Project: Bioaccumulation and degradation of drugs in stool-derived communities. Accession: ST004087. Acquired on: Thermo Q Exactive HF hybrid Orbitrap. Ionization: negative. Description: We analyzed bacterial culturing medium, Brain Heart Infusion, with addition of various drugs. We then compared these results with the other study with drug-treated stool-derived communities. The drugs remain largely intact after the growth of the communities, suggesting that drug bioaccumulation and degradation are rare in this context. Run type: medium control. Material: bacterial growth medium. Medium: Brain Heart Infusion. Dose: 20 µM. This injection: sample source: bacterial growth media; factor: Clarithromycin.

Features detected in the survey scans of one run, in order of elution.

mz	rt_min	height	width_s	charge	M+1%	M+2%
244.082	1.74	7.0e5	7	-	-	-
263.071	1.74	6.3e5	5	-	-	-
383.132	1.74	6.2e5	6	1	24	-
366.014	1.74	5.7e5	5	-	-	-
476.179	1.74	4.2e5	3	-	-	-
471.186	1.74	3.7e5	3	-	-	-
245.114	1.74	3.6e5	6	-	-	-
141.018	1.74	3.3e5	4	-	-	-
475.159	1.74	2.7e5	4	-	-	-
490.195	1.74	2.4e5	4	-	-	-
204.981	1.74	2.3e5	6	-	-	-
335.111	1.74	2.1e5	3	-	-	-
165.019	1.74	2.0e5	22	-	-	-
292.083	1.74	2.0e5	5	-	-	-
235.082	1.74	1.7e5	5	-	-	-
489.184	1.74	1.6e5	4	-	-	-
313.013	1.74	1.5e5	6	-	-	-
347.111	1.74	1.3e5	3	-	-	-
382.088	1.74	1.3e5	3	-	-	-
408.117	1.74	3.8e5	4	-	-	-
401.151	1.74	3.8e5	6	-	-	-
273.146	1.74	2.8e5	7	-	-	-
441.200	1.74	2.5e5	5	-	-	-
358.199	1.74	2.4e5	8	-	-	-
78.025	1.75	8.9e5	4	-	-	-
169.098	1.75	6.4e5	4	-	-	-
364.067	1.75	3.5e5	3	-	-	-
267.060	1.75	3.4e5	4	-	-	-
412.020	1.75	2.5e5	4	1	41	-
127.051	1.75	2.3e5	3	-	-	-
453.072	1.75	2.1e5	2	-	-	-
247.039	1.75	2.0e5	3	-	-	-
116.542	1.75	1.7e5	3	-	-	-
72.992	1.75	1.4e5	13	-	-	-
328.152	1.75	1.4e5	8	-	-	-
212.069	1.75	1.4e5	3	-	-	-
78.023	1.76	8.9e5	5	-	-	-
155.082	1.76	6.9e5	3	-	-	-
512.157	1.76	6.7e5	3	1	26	-
167.082	1.76	4.5e5	4	-	-	-
139.051	1.76	3.8e5	3	-	-	-
362.092	1.76	3.1e5	6	-	-	-
216.087	1.76	2.9e5	5	-	-	-
300.157	1.76	2.8e5	5	-	-	-
317.978	1.76	2.7e5	5	-	-	-
200.070	1.76	2.7e5	3	-	-	-
421.135	1.76	2.4e5	3	-	-	-
299.125	1.76	1.9e5	4	-	-	-
267.010	1.76	1.7e5	5	-	-	-
291.008	1.76	1.6e5	6	-	-	-
220.065	1.76	1.5e5	4	-	-	-
132.029	1.76	1.5e5	7	-	-	-
281.088	1.77	1.3e6	7	1	12	-
541.173	1.77	1.2e6	3	1	24	-
68.995	1.77	1.1e6	2	-	-	-
148.043	1.77	8.5e5	5	-	-	-
191.049	1.77	8.3e5	4	-	-	-
201.088	1.77	8.2e5	4	1	9	-
458.146	1.77	6.3e5	4	-	-	-
329.135	1.77	6.1e5	4	1	18	-
411.225	1.77	5.7e5	5	-	-	-
298.997	1.77	5.7e5	4	-	-	-
399.152	1.77	5.6e5	3	-	-	-
136.991	1.77	4.5e5	6	-	-	-
411.153	1.77	4.2e5	3	-	-	-
474.094	1.77	3.9e5	3	-	-	-
141.019	1.77	3.7e5	5	-	-	-
358.145	1.77	3.7e5	5	-	-	-
540.176	1.77	3.6e5	3	-	-	-
305.043	1.77	3.0e5	4	-	-	-
201.034	1.77	2.2e5	6	-	-	-
349.075	1.77	2.1e5	5	-	-	-
433.134	1.77	2.1e5	2	-	-	-
413.168	1.77	2.0e5	3	-	-	-
187.018	1.77	1.9e5	5	-	-	-
263.104	1.77	1.9e5	7	-	-	-
310.998	1.77	1.7e5	5	-	-	-
428.204	1.77	1.6e5	2	-	-	-
279.060	1.77	1.6e5	5	-	-	-
175.024	1.77	1.5e5	5	-	-	-
192.033	1.77	1.5e5	5	-	-	-
413.241	1.77	1.4e5	2	-	-	-
495.131	1.77	1.3e5	3	-	-	-
321.109	1.77	8.0e5	2	-	-	-
291.099	1.77	7.8e5	3	-	-	-
526.227	1.77	3.2e5	3	-	-	-
373.123	1.77	2.6e5	3	-	-	-
202.018	1.77	2.2e5	3	-	-	-
314.136	1.77	1.9e5	20	-	-	-
244.131	1.77	1.8e5	6	-	-	-
617.230	1.77	1.6e5	7	-	-	-
228.033	1.77	1.5e5	4	-	-	-
514.252	1.78	1.5e5	2	-	-	-
174.023	1.78	1.5e5	7	-	-	-
190.072	1.79	1.6e5	3	-	-	-
116.034	1.79	1.1e6	2	-	-	-
290.115	1.79	5.7e5	3	-	-	-
252.088	1.79	1.9e5	13	-	-	-
336.120	1.79	1.9e5	4	-	-	-
328.188	1.80	8.4e5	7	1	16	-
